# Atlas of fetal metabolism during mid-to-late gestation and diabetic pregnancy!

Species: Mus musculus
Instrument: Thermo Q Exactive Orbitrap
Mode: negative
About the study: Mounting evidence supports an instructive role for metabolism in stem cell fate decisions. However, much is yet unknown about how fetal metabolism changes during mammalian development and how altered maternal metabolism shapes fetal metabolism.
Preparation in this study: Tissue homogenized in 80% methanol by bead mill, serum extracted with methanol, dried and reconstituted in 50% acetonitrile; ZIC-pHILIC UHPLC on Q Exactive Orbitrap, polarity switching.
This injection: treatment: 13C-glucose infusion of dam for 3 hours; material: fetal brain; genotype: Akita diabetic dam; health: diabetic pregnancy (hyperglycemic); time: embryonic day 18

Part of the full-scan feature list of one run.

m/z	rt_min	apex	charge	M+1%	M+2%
274.1033	8.30	6.3e4	1	25	-
549.0977	8.30	6.1e4	-	-	-
558.0611	8.30	5.4e4	-	-	-
260.0221	8.30	4.5e4	-	-	-
296.0195	8.30	3.7e4	-	-	-
190.9889	8.30	3.4e4	-	-	-
409.0411	8.30	3.1e4	-	-	-
620.1344	8.30	3.0e4	-	-	-
308.0972	8.30	3.0e4	-	-	-
206.0114	8.30	2.8e4	-	-	-
247.0477	8.30	2.5e4	-	-	-
182.0111	8.30	2.3e4	-	-	-
366.0416	8.36	2.2e5	-	-	-
429.0559	8.36	2.2e5	-	-	-
229.0104	8.36	1.7e5	-	-	-
119.0240	8.36	1.7e5	-	-	-
192.9866	8.36	1.5e5	-	-	-
248.9824	8.36	1.2e5	-	-	-
224.0220	8.36	1.1e5	-	-	-
203.0659	8.36	7.0e4	-	-	-
170.9816	8.36	6.8e4	-	-	-
367.0507	8.36	5.5e4	-	-	-
402.9847	8.36	4.7e4	-	-	-
194.0111	8.36	4.2e4	-	-	-
184.9886	8.36	3.5e4	-	-	-
162.0214	8.36	2.8e4	-	-	-
191.0092	8.36	2.6e4	-	-	-
292.0661	8.36	2.5e4	-	-	-
144.0048	8.36	2.2e4	-	-	-
251.9925	8.36	1.9e4	-	-	-
384.0523	8.41	1.7e5	-	-	-
495.0398	8.41	1.7e5	1	31	-
229.0816	8.41	1.1e5	-	-	-
150.9928	8.41	8.9e4	-	-	-
313.0026	8.41	6.0e4	-	-	-
390.9796	8.41	3.7e4	-	-	-
225.0254	8.41	3.7e4	-	-	-
393.0927	8.41	3.3e4	-	-	-
421.1147	8.41	2.3e4	-	-	-
226.0287	8.41	2.0e4	-	-	-
379.0266	8.46	2.0e5	1	17	-
258.0371	8.46	2.0e5	-	-	-
362.0300	8.46	1.4e5	-	-	-
421.0620	8.46	1.3e5	-	-	-
319.0420	8.46	1.3e5	-	-	-
232.0090	8.46	1.2e5	-	-	-
628.0536	8.46	1.0e5	-	-	-
515.0526	8.46	8.8e4	-	-	-
817.1064	8.46	8.7e4	-	-	-
598.0327	8.46	6.7e4	-	-	-
120.9791	8.46	6.7e4	-	-	-
533.0634	8.46	6.0e4	-	-	-
182.9286	8.46	3.4e4	-	-	-
111.0183	8.46	3.3e4	-	-	-
517.1094	8.46	3.0e4	-	-	-
321.0487	8.46	2.9e4	-	-	-
294.9921	8.46	2.6e4	-	-	-
317.1088	8.46	2.4e4	-	-	-
171.0760	8.46	1.8e4	-	-	-
637.0551	8.51	2.2e5	-	-	-
611.0878	8.51	1.8e5	-	-	-
298.0224	8.51	1.8e5	-	-	-
316.0327	8.51	1.5e5	-	-	-
171.0395	8.51	1.4e5	-	-	-
448.0022	8.51	1.4e5	-	-	-
361.0162	8.51	1.2e5	-	-	-
853.0476	8.51	9.1e4	-	-	-
503.9970	8.51	8.8e4	-	-	-
166.0129	8.51	8.5e4	-	-	-
189.0500	8.51	7.7e4	-	-	-
426.1148	8.51	6.8e4	-	-	-
616.1464	8.51	5.1e4	-	-	-
146.9813	8.51	4.3e4	-	-	-
116.9844	8.51	4.3e4	-	-	-
425.7909	8.51	4.0e4	-	-	-
305.5421	8.51	3.7e4	-	-	-
117.0519	8.51	3.6e4	-	-	-
94.9913	8.51	3.3e4	-	-	-
279.0342	8.51	2.6e4	-	-	-
178.0705	8.51	2.5e4	-	-	-
351.0458	8.57	1.9e5	-	-	-
193.0265	8.57	1.8e5	-	-	-
168.9891	8.57	1.7e5	-	-	-
73.0279	8.57	1.6e5	-	-	-
290.9664	8.57	1.3e5	-	-	-
212.5058	8.57	1.1e5	-	-	-
99.0071	8.57	1.1e5	-	-	-
150.0383	8.57	1.0e5	-	-	-
447.9886	8.57	7.8e4	-	-	-
589.0225	8.57	7.7e4	-	-	-
312.0241	8.57	7.4e4	-	-	-
430.0335	8.57	7.2e4	-	-	-
74.0313	8.57	4.6e4	-	-	-
131.0244	8.57	4.6e4	-	-	-
778.0768	8.57	4.4e4	-	-	-
339.0554	8.57	4.4e4	-	-	-
184.9663	8.57	4.3e4	-	-	-
400.0536	8.57	4.2e4	-	-	-
360.0149	8.57	4.0e4	-	-	-
426.2580	8.57	3.8e4	-	-	-
